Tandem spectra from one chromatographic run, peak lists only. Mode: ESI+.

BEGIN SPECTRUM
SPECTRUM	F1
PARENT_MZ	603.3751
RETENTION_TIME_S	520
mass=133.0868;height=4
mass=311.2958;height=24
mass=312.3015;height=5
mass=601.3765;height=6
mass=601.4323;height=25
mass=603.3721;height=100
END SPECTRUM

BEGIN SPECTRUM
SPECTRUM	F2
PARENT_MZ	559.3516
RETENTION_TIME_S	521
mass=311.2953;height=31
mass=312.2970;height=7
mass=423.3453;height=2
mass=557.4021;height=11
mass=559.3464;height=100
END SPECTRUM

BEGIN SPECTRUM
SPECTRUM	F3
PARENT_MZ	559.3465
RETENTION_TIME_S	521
mass=95.0845;height=2
mass=133.0838;height=2
mass=311.2960;height=19
mass=312.2996;height=4
mass=313.3083;height=2
mass=557.4034;height=12
mass=559.3453;height=100
END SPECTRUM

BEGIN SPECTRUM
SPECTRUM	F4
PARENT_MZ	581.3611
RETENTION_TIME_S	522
mass=167.0568;height=4
mass=311.2974;height=19
mass=312.3007;height=4
mass=558.0179;height=4
mass=579.3615;height=5
mass=581.3585;height=100
END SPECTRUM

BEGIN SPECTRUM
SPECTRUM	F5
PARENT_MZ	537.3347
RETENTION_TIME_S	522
mass=133.0850;height=5
mass=311.2939;height=34
mass=312.3001;height=8
mass=537.3337;height=100
END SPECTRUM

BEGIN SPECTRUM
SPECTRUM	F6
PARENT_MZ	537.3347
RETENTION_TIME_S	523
mass=89.0605;height=4
mass=311.2939;height=37
mass=312.2985;height=7
mass=313.3061;height=3
mass=537.3329;height=100
END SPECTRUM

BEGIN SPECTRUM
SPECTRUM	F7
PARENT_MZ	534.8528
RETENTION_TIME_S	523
mass=282.2790;height=10
mass=311.2948;height=100
mass=312.2993;height=36
END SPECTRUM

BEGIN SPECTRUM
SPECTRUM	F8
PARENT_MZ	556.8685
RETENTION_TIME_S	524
mass=311.2934;height=100
mass=312.3021;height=12
END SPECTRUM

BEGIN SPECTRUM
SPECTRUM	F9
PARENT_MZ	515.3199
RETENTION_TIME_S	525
mass=311.2962;height=43
mass=312.3020;height=11
mass=513.3781;height=37
mass=515.3203;height=100
END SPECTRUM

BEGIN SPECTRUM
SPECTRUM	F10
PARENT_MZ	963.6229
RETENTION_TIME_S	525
mass=133.0840;height=1
mass=311.2936;height=2
mass=312.3010;height=2
mass=963.6232;height=100
END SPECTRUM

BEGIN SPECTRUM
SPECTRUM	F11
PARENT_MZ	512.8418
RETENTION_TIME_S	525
mass=311.2960;height=100
mass=312.3043;height=20
END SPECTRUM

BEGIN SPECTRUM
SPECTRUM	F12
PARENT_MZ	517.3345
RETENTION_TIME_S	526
mass=311.2936;height=42
mass=312.2966;height=7
mass=515.3198;height=46
mass=515.8171;height=21
mass=517.3371;height=100
END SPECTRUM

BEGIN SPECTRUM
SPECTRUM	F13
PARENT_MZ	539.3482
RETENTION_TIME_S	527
mass=311.2968;height=34
mass=312.2998;height=6
mass=497.2791;height=6
mass=537.3339;height=15
mass=537.8411;height=13
mass=539.3499;height=100
END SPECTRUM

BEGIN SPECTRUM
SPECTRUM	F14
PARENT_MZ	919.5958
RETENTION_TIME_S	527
mass=311.2943;height=2
mass=312.2955;height=2
mass=919.5974;height=100
END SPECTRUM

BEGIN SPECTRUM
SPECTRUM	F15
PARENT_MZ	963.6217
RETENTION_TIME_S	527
mass=133.0854;height=3
mass=311.2955;height=29
mass=312.2986;height=9
mass=313.3019;height=3
mass=875.5692;height=3
mass=963.6243;height=100
END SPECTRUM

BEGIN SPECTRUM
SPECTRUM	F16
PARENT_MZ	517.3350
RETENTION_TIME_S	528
mass=311.2953;height=23
mass=312.2961;height=7
mass=515.3219;height=14
mass=515.8258;height=11
mass=517.3360;height=100
END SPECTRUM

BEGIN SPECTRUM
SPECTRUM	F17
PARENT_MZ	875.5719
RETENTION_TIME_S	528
mass=311.2954;height=3
mass=312.3020;height=2
mass=875.5701;height=100
END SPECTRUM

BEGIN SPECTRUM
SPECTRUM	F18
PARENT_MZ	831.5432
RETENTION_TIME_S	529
mass=311.2931;height=2
mass=312.2991;height=1
mass=829.4992;height=1
mass=831.5451;height=100
END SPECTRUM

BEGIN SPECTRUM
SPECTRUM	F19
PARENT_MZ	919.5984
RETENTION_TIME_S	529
mass=133.0862;height=3
mass=134.0920;height=2
mass=177.1151;height=5
mass=311.2969;height=55
mass=312.2979;height=13
mass=919.6003;height=100
END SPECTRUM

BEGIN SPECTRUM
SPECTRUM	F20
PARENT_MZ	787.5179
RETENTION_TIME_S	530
mass=311.3000;height=1
mass=312.3029;height=1
mass=787.5173;height=100
END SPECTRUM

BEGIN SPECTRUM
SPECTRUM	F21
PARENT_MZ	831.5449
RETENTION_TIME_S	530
mass=311.2982;height=3
mass=312.3003;height=2
mass=490.2162;height=1
mass=829.0309;height=1
mass=829.5084;height=1
mass=831.5440;height=100
END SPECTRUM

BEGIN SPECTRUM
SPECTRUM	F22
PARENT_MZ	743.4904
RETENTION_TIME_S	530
mass=58.9227;height=1
mass=265.2528;height=1
mass=312.2957;height=1
mass=577.5151;height=1
mass=603.5378;height=5
mass=604.5375;height=2
mass=740.5381;height=1
mass=743.4910;height=100
END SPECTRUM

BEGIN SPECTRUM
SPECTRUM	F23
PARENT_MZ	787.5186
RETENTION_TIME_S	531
mass=311.2899;height=2
mass=312.2971;height=1
mass=787.5181;height=100
END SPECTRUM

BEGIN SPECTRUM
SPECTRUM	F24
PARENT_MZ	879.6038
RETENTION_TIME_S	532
mass=311.2899;height=2
mass=312.3016;height=2
mass=743.4913;height=1
mass=875.5710;height=2
mass=876.5713;height=3
mass=877.5786;height=2
mass=879.6025;height=100
END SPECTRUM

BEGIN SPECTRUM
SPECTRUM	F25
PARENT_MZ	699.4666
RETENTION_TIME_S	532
mass=184.0723;height=5
mass=699.4648;height=100
END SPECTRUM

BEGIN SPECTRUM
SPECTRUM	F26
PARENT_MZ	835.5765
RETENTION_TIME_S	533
mass=311.2987;height=3
mass=312.2993;height=4
mass=831.5435;height=2
mass=832.5479;height=4
mass=833.5486;height=1
mass=835.5756;height=100
END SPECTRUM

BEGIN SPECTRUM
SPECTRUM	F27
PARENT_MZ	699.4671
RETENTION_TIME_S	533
mass=184.0740;height=8
mass=384.3337;height=3
mass=699.4650;height=100
END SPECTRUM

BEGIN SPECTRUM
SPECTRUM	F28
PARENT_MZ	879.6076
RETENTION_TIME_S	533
mass=311.2928;height=2
mass=312.2980;height=2
mass=875.5703;height=5
mass=876.5745;height=9
mass=877.5740;height=5
mass=879.6024;height=100
END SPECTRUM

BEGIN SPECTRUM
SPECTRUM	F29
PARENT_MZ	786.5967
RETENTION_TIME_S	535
mass=89.0605;height=3
mass=133.0871;height=10
mass=177.1169;height=7
mass=311.2398;height=4
mass=311.2959;height=100
mass=312.2987;height=24
mass=769.5780;height=3
mass=786.5962;height=7
END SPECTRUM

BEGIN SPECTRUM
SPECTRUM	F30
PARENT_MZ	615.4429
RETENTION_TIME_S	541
mass=356.0618;height=2
mass=357.0640;height=2
mass=611.8877;height=3
mass=613.4307;height=2
mass=615.4468;height=100
END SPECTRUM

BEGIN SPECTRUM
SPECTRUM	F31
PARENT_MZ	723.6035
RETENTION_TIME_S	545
mass=579.5309;height=5
mass=723.6016;height=100
END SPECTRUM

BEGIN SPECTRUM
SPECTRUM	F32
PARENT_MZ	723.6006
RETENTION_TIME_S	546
mass=579.5261;height=3
mass=723.6003;height=100
END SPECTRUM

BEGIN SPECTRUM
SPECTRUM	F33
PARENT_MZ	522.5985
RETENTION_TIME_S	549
mass=270.3213;height=5
mass=522.5977;height=100
END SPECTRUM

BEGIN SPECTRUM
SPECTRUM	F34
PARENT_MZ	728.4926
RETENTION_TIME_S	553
mass=175.1340;height=5
mass=728.4965;height=100
END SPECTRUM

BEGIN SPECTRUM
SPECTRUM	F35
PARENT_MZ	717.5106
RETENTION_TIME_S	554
mass=117.0918;height=10
mass=135.1180;height=8
mass=282.2782;height=5
mass=389.2511;height=6
mass=447.3015;height=6
mass=575.5025;height=40
mass=576.5039;height=19
mass=577.5198;height=100
mass=578.5242;height=33
mass=717.5132;height=12
END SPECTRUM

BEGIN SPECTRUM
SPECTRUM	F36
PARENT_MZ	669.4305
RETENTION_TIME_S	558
mass=667.3992;height=14
mass=667.4768;height=6
mass=667.5962;height=5
mass=669.4290;height=100
END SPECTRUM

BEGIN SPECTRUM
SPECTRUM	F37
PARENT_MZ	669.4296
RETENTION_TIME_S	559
mass=397.3472;height=5
mass=622.0339;height=6
mass=646.4308;height=5
mass=667.3989;height=17
mass=667.6048;height=7
mass=669.4279;height=100
END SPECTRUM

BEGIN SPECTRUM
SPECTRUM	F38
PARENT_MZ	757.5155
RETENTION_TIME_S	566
mass=447.2879;height=5
mass=755.4572;height=11
mass=755.5468;height=5
mass=757.5168;height=100
END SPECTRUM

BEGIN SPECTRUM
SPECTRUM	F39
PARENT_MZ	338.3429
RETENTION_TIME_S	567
mass=88.0727;height=91
mass=121.1010;height=43
mass=338.3417;height=100
END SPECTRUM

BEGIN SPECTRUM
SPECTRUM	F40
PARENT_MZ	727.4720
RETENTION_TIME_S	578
mass=87.0438;height=4
mass=704.4727;height=5
mass=704.9750;height=9
mass=727.4721;height=100
END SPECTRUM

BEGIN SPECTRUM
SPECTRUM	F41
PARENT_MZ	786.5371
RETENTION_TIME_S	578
mass=117.0922;height=6
mass=184.0760;height=5
mass=311.2976;height=5
mass=389.2551;height=4
mass=786.5391;height=100
END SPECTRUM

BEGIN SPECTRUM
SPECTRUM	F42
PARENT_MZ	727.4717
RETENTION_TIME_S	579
mass=87.0418;height=4
mass=704.4678;height=6
mass=705.4599;height=4
mass=727.4706;height=100
END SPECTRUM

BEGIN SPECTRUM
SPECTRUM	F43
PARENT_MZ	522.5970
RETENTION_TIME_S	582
mass=270.3138;height=3
mass=522.5981;height=100
END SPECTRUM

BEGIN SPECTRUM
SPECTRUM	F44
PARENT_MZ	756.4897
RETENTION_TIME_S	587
mass=200.1213;height=5
mass=733.4934;height=6
mass=733.9944;height=4
mass=734.4897;height=4
mass=756.4915;height=100
END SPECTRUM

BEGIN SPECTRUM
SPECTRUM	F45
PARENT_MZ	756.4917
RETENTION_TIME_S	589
mass=171.1044;height=4
mass=533.3274;height=6
mass=733.9843;height=3
mass=756.4930;height=100
END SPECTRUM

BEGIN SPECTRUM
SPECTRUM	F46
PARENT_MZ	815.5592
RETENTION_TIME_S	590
mass=233.1769;height=6
mass=505.3373;height=5
mass=815.5569;height=100
END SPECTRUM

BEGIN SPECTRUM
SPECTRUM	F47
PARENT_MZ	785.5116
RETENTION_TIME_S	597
mass=200.1215;height=5
mass=283.2572;height=5
mass=591.3792;height=6
mass=763.0205;height=4
mass=785.5122;height=100
END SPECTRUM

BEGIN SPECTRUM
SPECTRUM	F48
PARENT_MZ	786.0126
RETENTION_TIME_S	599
mass=200.1185;height=4
mass=227.2014;height=6
mass=283.2670;height=5
mass=284.8175;height=6
mass=417.2441;height=6
mass=786.0161;height=100
END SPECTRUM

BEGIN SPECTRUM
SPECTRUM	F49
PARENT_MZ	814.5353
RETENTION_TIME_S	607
mass=87.0463;height=10
mass=311.2966;height=4
mass=417.2472;height=4
mass=475.2914;height=5
mass=533.3281;height=7
mass=649.4120;height=6
mass=791.5226;height=4
mass=792.0127;height=4
mass=813.0265;height=4
mass=814.5356;height=100
END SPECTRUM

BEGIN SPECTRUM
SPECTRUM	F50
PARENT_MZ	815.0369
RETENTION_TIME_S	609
mass=475.2829;height=6
mass=591.3735;height=11
mass=815.0314;height=100
END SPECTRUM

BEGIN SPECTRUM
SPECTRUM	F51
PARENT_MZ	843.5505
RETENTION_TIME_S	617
mass=417.2479;height=5
mass=475.2941;height=5
mass=533.3342;height=4
mass=591.3747;height=7
mass=649.4129;height=3
mass=707.4484;height=4
mass=765.5119;height=3
mass=843.5544;height=100
END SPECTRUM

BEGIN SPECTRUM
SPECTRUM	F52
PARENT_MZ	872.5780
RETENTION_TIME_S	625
mass=200.1219;height=7
mass=255.2334;height=28
mass=256.2365;height=9
mass=283.2651;height=17
mass=309.2808;height=12
mass=311.2967;height=6
mass=417.2445;height=7
mass=591.3688;height=7
mass=870.5553;height=7
mass=872.5759;height=100
END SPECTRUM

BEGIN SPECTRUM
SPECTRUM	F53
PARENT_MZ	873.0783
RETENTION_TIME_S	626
mass=133.0860;height=6
mass=255.2319;height=25
mass=283.2668;height=9
mass=309.2790;height=9
mass=311.2945;height=10
mass=417.2502;height=6
mass=475.2920;height=7
mass=533.3290;height=7
mass=870.5787;height=6
mass=873.0762;height=100
END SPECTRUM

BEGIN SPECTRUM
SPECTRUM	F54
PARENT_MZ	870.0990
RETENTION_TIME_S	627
mass=87.0461;height=26
mass=157.1233;height=17
mass=227.1986;height=21
mass=255.2328;height=100
mass=256.2372;height=19
mass=283.2631;height=38
mass=309.2764;height=40
mass=311.2930;height=47
mass=533.3312;height=25
mass=649.4149;height=19
END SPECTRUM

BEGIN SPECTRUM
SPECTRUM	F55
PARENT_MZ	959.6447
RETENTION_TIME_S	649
mass=87.0436;height=4
mass=131.0721;height=4
mass=133.0872;height=15
mass=177.1133;height=6
mass=255.2294;height=6
mass=283.2642;height=100
mass=284.2660;height=17
mass=309.2798;height=5
mass=311.2952;height=6
mass=331.1749;height=3
END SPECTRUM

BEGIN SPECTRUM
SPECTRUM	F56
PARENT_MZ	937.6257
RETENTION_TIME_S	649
mass=89.0631;height=3
mass=133.0871;height=11
mass=177.1150;height=4
mass=255.2324;height=5
mass=283.2637;height=100
mass=284.2688;height=19
mass=311.2953;height=5
END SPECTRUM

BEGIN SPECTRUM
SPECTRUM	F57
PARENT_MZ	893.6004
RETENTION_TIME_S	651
mass=89.0611;height=4
mass=133.0853;height=10
mass=155.0717;height=4
mass=177.1151;height=5
mass=255.2332;height=5
mass=283.2641;height=100
mass=284.2668;height=15
mass=311.2964;height=5
END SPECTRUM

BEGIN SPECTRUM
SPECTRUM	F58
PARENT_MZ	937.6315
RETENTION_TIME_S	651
mass=133.0861;height=8
mass=177.1131;height=4
mass=255.2329;height=8
mass=283.2643;height=100
mass=284.2676;height=21
mass=309.2799;height=3
mass=311.2961;height=5
END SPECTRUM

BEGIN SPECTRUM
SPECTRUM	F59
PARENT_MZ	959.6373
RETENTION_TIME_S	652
mass=89.0596;height=5
mass=133.0867;height=16
mass=177.1133;height=5
mass=255.2317;height=7
mass=283.2645;height=100
mass=284.2670;height=19
mass=309.2784;height=10
mass=311.2957;height=11
END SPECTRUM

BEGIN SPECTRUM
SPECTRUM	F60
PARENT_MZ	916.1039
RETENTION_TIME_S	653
mass=89.0609;height=3
mass=133.0857;height=9
mass=255.2274;height=8
mass=283.2645;height=100
mass=284.2677;height=22
mass=309.2777;height=4
mass=311.2968;height=6
mass=916.0946;height=40
END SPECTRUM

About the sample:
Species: Leptospira
Mass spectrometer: maXis
Medium: minimal medium
Method: C18 LC-MS/MS positive mode, maXis
Strain: Paris
Data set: Leptospira-media-test
Accession: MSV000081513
